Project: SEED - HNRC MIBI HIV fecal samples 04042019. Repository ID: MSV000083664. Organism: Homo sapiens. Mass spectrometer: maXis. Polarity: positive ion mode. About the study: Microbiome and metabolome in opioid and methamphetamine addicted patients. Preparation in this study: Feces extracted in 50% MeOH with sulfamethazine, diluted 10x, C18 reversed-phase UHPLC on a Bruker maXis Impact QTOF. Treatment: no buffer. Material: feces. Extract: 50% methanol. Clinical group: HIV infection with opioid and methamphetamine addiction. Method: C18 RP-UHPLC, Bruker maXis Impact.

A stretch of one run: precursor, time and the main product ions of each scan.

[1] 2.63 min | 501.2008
129.105 (5), 217.104 (6), 261.133 (5), 305.159 (7), 307.088 (15), 309.079 (5), 325.097 (5), 349.180 (5), 369.126 (13), 393.209 (50), 394.220 (5), 395.134 (8), 457.176 (8), 501.199 (100)

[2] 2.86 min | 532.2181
143.038 (2), 265.086 (4), 275.092 (14), 293.083 (5), 297.116 (5), 319.084 (3), 325.109 (5), 326.113 (2), 342.111 (6), 473.145 (100), 474.148 (30), 475.151 (5), 532.216 (9)

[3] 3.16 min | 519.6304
84.083 (5), 86.097 (4), 87.046 (4), 89.061 (38), 117.094 (2), 129.105 (3), 131.071 (3), 133.087 (100), 134.092 (7), 175.096 (6), 177.114 (50), 178.119 (4), 196.147 (3), 221.139 (10), 265.168 (4), 327.203 (3), 386.229 (3), 415.254 (3), 459.280 (3), 503.307 (23), 504.307 (7)

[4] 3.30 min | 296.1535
120.081 (10), 136.079 (10), 145.018 (13), 150.092 (20), 161.072 (9), 189.046 (11), 233.068 (9), 240.114 (25), 266.127 (18), 268.108 (72), 269.113 (25), 277.095 (14), 283.134 (100)

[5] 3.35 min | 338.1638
93.044 (45), 335.661 (100)

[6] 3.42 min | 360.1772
86.097 (54), 99.045 (30), 100.054 (17), 144.077 (20), 155.085 (16), 159.068 (21), 173.081 (16), 259.115 (23), 261.134 (21), 287.148 (37), 305.155 (42), 331.173 (24), 347.170 (19), 349.183 (36), 357.665 (31), 360.175 (100)

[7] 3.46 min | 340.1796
89.061 (100), 100.992 (11), 133.087 (82), 145.019 (8), 153.071 (7), 161.074 (10), 163.034 (11), 164.037 (9), 173.080 (9), 174.076 (9), 177.114 (28), 189.044 (14), 190.047 (7), 205.090 (9), 217.103 (7), 233.065 (12), 234.083 (10), 259.110 (16), 277.100 (19), 315.158 (13), 315.664 (14), 321.120 (9), 337.674 (33), 338.172 (25), 340.179 (65)

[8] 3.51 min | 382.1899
99.043 (19), 261.133 (18), 303.139 (26), 331.170 (32), 347.166 (27), 349.178 (19), 375.198 (39), 379.187 (20), 379.673 (17), 382.188 (100)

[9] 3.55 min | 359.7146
89.061 (74), 102.069 (11), 133.087 (100), 161.065 (12), 177.115 (23), 189.045 (16), 207.051 (12), 217.106 (14), 218.102 (19), 221.142 (11), 227.108 (12), 233.071 (34), 277.098 (36), 305.156 (11), 337.172 (18)

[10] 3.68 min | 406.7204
89.061 (57), 110.072 (23), 133.088 (29), 144.077 (20), 177.113 (56), 317.142 (19), 406.720 (100)

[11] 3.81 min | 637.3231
343.167 (34), 344.174 (100), 345.178 (22), 346.180 (2), 468.251 (2), 469.257 (19), 470.262 (7), 512.240 (13), 513.245 (4), 633.839 (3), 634.341 (2), 637.323 (41)

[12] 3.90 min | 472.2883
126.093 (5), 166.088 (8), 180.103 (4), 272.153 (2), 285.162 (4), 303.170 (3), 344.174 (6), 345.183 (100), 346.186 (22), 347.190 (3), 470.265 (57)

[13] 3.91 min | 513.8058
73.030 (3), 80.056 (6), 87.045 (4), 89.061 (75), 90.065 (3), 102.069 (11), 122.066 (3), 124.082 (7), 131.072 (6), 133.087 (100), 134.092 (9), 144.079 (28), 146.096 (3), 166.091 (18), 175.098 (6), 177.113 (55), 178.116 (6), 188.105 (6), 221.139 (15), 265.165 (4), 287.147 (4), 419.225 (3), 463.252 (4), 479.247 (4)

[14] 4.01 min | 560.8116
87.046 (1), 89.061 (14), 90.065 (1), 102.070 (1), 124.083 (2), 133.088 (18), 134.092 (2), 144.079 (8), 166.092 (6), 177.113 (13), 188.103 (2), 210.119 (2), 221.140 (3), 281.079 (1), 479.241 (1), 551.299 (2), 557.799 (3), 558.294 (1), 560.810 (100)

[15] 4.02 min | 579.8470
80.056 (5), 87.047 (5), 89.061 (55), 90.066 (3), 102.070 (5), 124.082 (8), 131.072 (7), 133.088 (100), 134.091 (7), 144.079 (27), 155.102 (6), 166.092 (19), 175.097 (4), 177.114 (56), 178.116 (5), 188.106 (11), 199.127 (3), 210.118 (4), 221.141 (17), 232.134 (3), 265.166 (4), 287.151 (3), 349.186 (3), 435.218 (3), 463.256 (3), 569.320 (3)

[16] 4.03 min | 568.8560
73.030 (4), 80.056 (7), 87.045 (5), 89.061 (68), 90.066 (3), 102.069 (15), 111.075 (3), 117.092 (3), 124.082 (13), 131.074 (7), 133.088 (100), 134.090 (7), 144.080 (16), 146.097 (7), 155.101 (11), 166.092 (9), 175.098 (5), 177.114 (59), 178.118 (6), 188.105 (4), 199.128 (4), 221.141 (8), 259.098 (3), 419.228 (4), 463.260 (2), 481.260 (3), 523.281 (3), 567.308 (3)

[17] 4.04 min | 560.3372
71.050 (4), 73.031 (11), 80.056 (22), 86.099 (4), 87.046 (12), 89.061 (82), 102.069 (39), 111.075 (5), 115.074 (5), 117.095 (7), 124.083 (25), 129.104 (5), 131.073 (5), 133.088 (100), 134.091 (8), 144.080 (7), 146.095 (13), 155.100 (12), 159.105 (4), 177.114 (36), 178.116 (4), 437.238 (3), 517.942 (5), 532.615 (6)

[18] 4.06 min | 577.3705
80.057 (7), 83.088 (4), 87.046 (6), 89.062 (89), 97.030 (5), 102.070 (9), 122.066 (5), 124.083 (10), 131.072 (5), 133.089 (100), 134.091 (9), 144.080 (27), 152.059 (7), 155.102 (6), 166.091 (8), 175.100 (9), 177.114 (56), 221.141 (11), 232.137 (4), 435.229 (6), 463.258 (4), 507.284 (5), 523.285 (5), 532.945 (4)

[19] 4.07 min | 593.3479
89.063 (4), 133.089 (7), 177.117 (4), 271.150 (2), 343.173 (49), 344.180 (100), 345.185 (23), 346.188 (3), 468.259 (21), 469.265 (18), 470.270 (8), 593.344 (42)

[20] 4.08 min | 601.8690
73.030 (4), 80.058 (4), 87.048 (6), 89.063 (57), 90.068 (4), 102.070 (8), 124.084 (6), 131.074 (6), 133.090 (100), 134.094 (7), 144.081 (36), 155.105 (6), 166.095 (14), 175.102 (4), 177.117 (56), 188.107 (9), 199.098 (3), 210.121 (4), 221.143 (17), 243.128 (3), 309.201 (4), 331.182 (3), 391.195 (3), 473.278 (4), 523.280 (3), 598.368 (4)

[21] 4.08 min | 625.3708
289.161 (2), 301.162 (12), 302.164 (3), 329.157 (6), 343.174 (14), 344.180 (37), 345.183 (9), 393.979 (4), 455.995 (3), 466.241 (3), 467.249 (3), 468.259 (100), 469.262 (34), 470.266 (7), 476.003 (3), 477.997 (5), 540.015 (10), 541.019 (2), 558.025 (4), 593.344 (78), 594.346 (36), 595.350 (6), 622.039 (89), 623.043 (24), 625.369 (3)

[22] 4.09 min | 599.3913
166.091 (4), 345.188 (32), 346.192 (41), 347.195 (6), 470.274 (31), 471.278 (100), 472.280 (21), 473.283 (3), 595.359 (3), 596.363 (93), 597.365 (32)

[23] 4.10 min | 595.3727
126.098 (3), 166.094 (6), 180.110 (3), 303.184 (2), 343.180 (3), 344.188 (9), 345.196 (60), 346.199 (17), 347.202 (2), 470.285 (100), 471.288 (39), 472.290 (5), 593.357 (3), 595.373 (62)

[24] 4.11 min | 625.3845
89.064 (5), 133.093 (9), 144.084 (5), 166.098 (2), 177.120 (5), 289.168 (3), 301.168 (8), 329.165 (4), 343.179 (10), 344.188 (27), 345.191 (7), 393.988 (3), 415.993 (2), 456.008 (2), 468.269 (66), 469.272 (23), 470.280 (7), 476.017 (3), 478.010 (5), 540.029 (12), 541.032 (3), 558.040 (4), 593.356 (50), 594.359 (21), 595.365 (7), 617.355 (3), 622.053 (100), 623.056 (27)

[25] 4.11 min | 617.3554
133.093 (4), 148.081 (14), 190.093 (22), 202.093 (40), 203.096 (4), 281.175 (8), 315.182 (25), 316.185 (4), 325.167 (4), 327.182 (23), 328.187 (5), 345.196 (6), 367.179 (19), 368.183 (4), 383.144 (6), 401.156 (5), 448.275 (6), 470.283 (11), 471.287 (4), 492.267 (70), 493.269 (22), 494.273 (4), 508.232 (8), 540.026 (7), 573.364 (4), 595.371 (12), 596.375 (6), 617.355 (100)

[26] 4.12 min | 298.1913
83.091 (69), 108.087 (11), 122.102 (16), 124.083 (27), 126.097 (76), 134.102 (13), 148.083 (16), 150.099 (10), 152.079 (35), 160.083 (13), 166.095 (93), 178.094 (34), 180.110 (29), 198.124 (16), 211.133 (26), 212.139 (32), 213.147 (36), 225.149 (28), 226.155 (25), 227.162 (10), 257.141 (9), 269.141 (11), 270.148 (12), 271.156 (33), 272.162 (28), 273.168 (14), 285.173 (100), 286.175 (21)

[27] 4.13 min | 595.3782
126.099 (3), 166.096 (6), 180.112 (3), 303.187 (2), 344.191 (4), 345.199 (58), 346.202 (16), 347.206 (2), 470.289 (100), 471.292 (34), 472.295 (5), 595.378 (57)

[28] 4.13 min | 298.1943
83.090 (33), 122.104 (13), 124.081 (17), 126.098 (75), 127.101 (8), 132.089 (10), 134.105 (11), 150.098 (7), 152.078 (33), 160.085 (12), 166.096 (100), 178.098 (24), 180.111 (41), 181.114 (8), 198.127 (18), 211.135 (26), 212.142 (42), 213.152 (29), 225.153 (18), 227.171 (10), 228.171 (8), 239.170 (7), 267.169 (10), 269.146 (18), 271.159 (21), 272.163 (26), 285.175 (93), 286.179 (16)

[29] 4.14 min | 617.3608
148.082 (14), 190.095 (25), 202.095 (44), 203.098 (7), 281.177 (10), 313.168 (4), 315.185 (26), 316.186 (9), 323.191 (4), 327.186 (27), 328.190 (7), 367.181 (19), 393.990 (5), 448.280 (8), 456.013 (4), 470.285 (6), 476.017 (6), 478.015 (12), 492.271 (77), 493.276 (19), 494.278 (5), 508.238 (5), 540.033 (28), 558.042 (9), 573.372 (4), 595.375 (8), 596.377 (4), 617.361 (100)

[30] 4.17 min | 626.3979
289.165 (3), 301.166 (12), 329.160 (5), 343.179 (13), 344.186 (37), 345.187 (9), 466.252 (3), 468.266 (100), 469.270 (32), 470.273 (5), 541.025 (3), 593.353 (87), 594.356 (35), 595.362 (7), 623.052 (27), 624.054 (7)

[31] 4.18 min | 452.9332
73.030 (12), 80.055 (11), 89.062 (43), 102.072 (10), 110.072 (13), 124.082 (16), 129.093 (8), 133.089 (100), 144.082 (17), 146.100 (9), 156.079 (9), 166.094 (9), 177.113 (16), 221.143 (9), 240.121 (8), 265.165 (9), 393.213 (11), 437.249 (11)

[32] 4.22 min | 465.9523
73.032 (3), 80.056 (3), 86.098 (2), 89.060 (12), 102.069 (2), 124.083 (4), 133.086 (16), 138.056 (5), 143.108 (2), 166.054 (4), 166.093 (3), 177.113 (6), 266.118 (4), 268.119 (3), 299.142 (2), 327.142 (4), 345.146 (100), 346.149 (6), 393.214 (3)

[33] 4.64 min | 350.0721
125.016 (3), 130.068 (3), 131.075 (9), 138.996 (29), 139.032 (16), 140.994 (8), 141.029 (3), 146.062 (10), 147.069 (31), 148.075 (9), 151.031 (2), 158.097 (5), 164.028 (5), 165.035 (19), 166.043 (11), 167.031 (6), 168.042 (3), 182.038 (28), 183.046 (100), 184.044 (7), 185.044 (19), 192.060 (3), 193.058 (3), 194.055 (3), 304.067 (2), 332.060 (3), 350.073 (9)

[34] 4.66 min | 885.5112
343.167 (5), 344.169 (1), 466.234 (1), 468.250 (3), 469.251 (1), 591.315 (1), 592.318 (1), 593.328 (1), 634.339 (1), 635.345 (1), 636.346 (1), 758.415 (1), 759.420 (1), 760.426 (14), 761.432 (5), 762.432 (2), 883.496 (8), 885.510 (100)

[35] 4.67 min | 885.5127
120.083 (1), 129.103 (1), 343.166 (9), 344.171 (1), 468.250 (5), 469.253 (2), 470.269 (1), 561.305 (1), 592.325 (1), 593.328 (1), 594.334 (1), 633.333 (1), 635.349 (3), 636.344 (1), 758.414 (1), 759.414 (2), 760.427 (17), 761.431 (7), 762.433 (2), 883.495 (13), 885.510 (100)

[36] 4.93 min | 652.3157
342.127 (2), 384.140 (13), 385.143 (3), 402.150 (28), 403.154 (6), 509.224 (9), 527.234 (100), 528.235 (30), 529.232 (7)

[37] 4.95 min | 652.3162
342.126 (2), 384.139 (10), 385.144 (3), 402.150 (27), 403.154 (9), 509.221 (10), 510.223 (5), 527.233 (100), 528.235 (39), 529.235 (10), 530.239 (3)

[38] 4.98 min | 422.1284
127.038 (9), 133.054 (15), 138.996 (91), 140.000 (13), 140.027 (7), 140.992 (25), 163.032 (24), 164.035 (5), 165.043 (15), 168.023 (100), 169.025 (10), 170.020 (23), 180.060 (11), 208.053 (99), 209.057 (16), 210.051 (35), 224.085 (11), 277.086 (18), 295.090 (9), 296.102 (8), 303.035 (6), 330.047 (6), 332.041 (7), 333.027 (5), 348.057 (39), 349.057 (12), 350.053 (20), 404.120 (7)

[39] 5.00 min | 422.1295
127.037 (12), 130.069 (4), 133.054 (21), 138.996 (88), 140.027 (11), 140.993 (21), 163.032 (15), 165.046 (17), 167.037 (4), 168.023 (100), 169.028 (10), 170.020 (23), 171.025 (4), 180.059 (10), 191.026 (4), 208.054 (95), 209.057 (16), 210.051 (22), 224.085 (9), 264.112 (4), 277.084 (16), 295.091 (8), 330.046 (8), 348.055 (24), 349.058 (6), 350.054 (20), 404.122 (5), 420.139 (6)

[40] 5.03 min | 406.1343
113.016 (4), 137.016 (5), 138.997 (6), 140.027 (3), 141.012 (8), 157.090 (3), 178.044 (9), 180.041 (3), 192.059 (21), 193.065 (8), 194.056 (5), 290.016 (2), 304.067 (5), 306.065 (3), 332.061 (100), 333.065 (24), 334.059 (63), 335.061 (10), 336.058 (4)

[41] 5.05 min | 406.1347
113.017 (4), 137.018 (5), 138.996 (9), 140.994 (2), 141.012 (7), 157.090 (4), 178.044 (7), 192.059 (24), 193.066 (7), 194.057 (5), 195.063 (2), 263.082 (4), 290.018 (2), 304.069 (5), 306.066 (2), 332.062 (100), 333.065 (26), 334.059 (65), 335.061 (9), 336.057 (5)

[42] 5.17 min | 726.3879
110.071 (4), 275.178 (14), 309.122 (8), 325.147 (3), 343.170 (8), 344.173 (20), 416.203 (13), 417.199 (5), 459.221 (4), 469.254 (5), 476.219 (7), 477.220 (4), 541.286 (32), 542.284 (10), 545.317 (5), 583.291 (19), 584.304 (12), 587.288 (6), 599.278 (8), 601.303 (32), 602.302 (13), 666.365 (10), 667.370 (5), 690.379 (5), 691.369 (7), 708.371 (15), 709.381 (4), 726.386 (100)

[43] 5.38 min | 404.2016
107.086 (9), 146.060 (17), 158.062 (6), 159.062 (9), 161.075 (7), 170.059 (12), 172.076 (9), 180.081 (14), 184.076 (23), 185.079 (7), 191.031 (11), 212.072 (7), 218.100 (7), 274.158 (7), 282.188 (21), 283.185 (8), 284.204 (37), 285.197 (100), 286.201 (31), 292.171 (8), 310.182 (8), 317.171 (25), 328.189 (8), 344.179 (13), 345.220 (71), 346.222 (10), 401.358 (13), 404.203 (10)

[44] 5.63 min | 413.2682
119.086 (2), 411.251 (100), 413.266 (74)

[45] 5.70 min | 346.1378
136.923 (100), 138.923 (6), 154.934 (55), 156.926 (2), 172.945 (13), 190.957 (6), 225.153 (6), 243.165 (4), 305.109 (9), 323.123 (7), 341.133 (5)

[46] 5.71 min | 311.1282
142.940 (100), 144.936 (8), 164.029 (6), 165.036 (6), 205.056 (21), 233.048 (9), 311.130 (33)

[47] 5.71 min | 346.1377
136.923 (100), 138.920 (3), 154.934 (45), 156.933 (3), 172.944 (16), 190.954 (3), 305.113 (8), 323.121 (8), 325.118 (2)

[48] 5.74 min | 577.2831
142.940 (21), 311.128 (100), 312.131 (17), 313.124 (4), 329.141 (3)

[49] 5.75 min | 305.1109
136.923 (100), 138.920 (5), 154.934 (42), 172.944 (21), 190.956 (3), 225.154 (5), 302.307 (6), 303.309 (6)

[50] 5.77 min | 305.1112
120.929 (4), 136.923 (100), 138.920 (12), 154.934 (49), 172.942 (20), 174.940 (3), 224.141 (5), 225.156 (7), 243.168 (3), 302.308 (14), 303.310 (12)

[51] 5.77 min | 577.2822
142.940 (24), 311.128 (100), 312.131 (18), 313.127 (5)
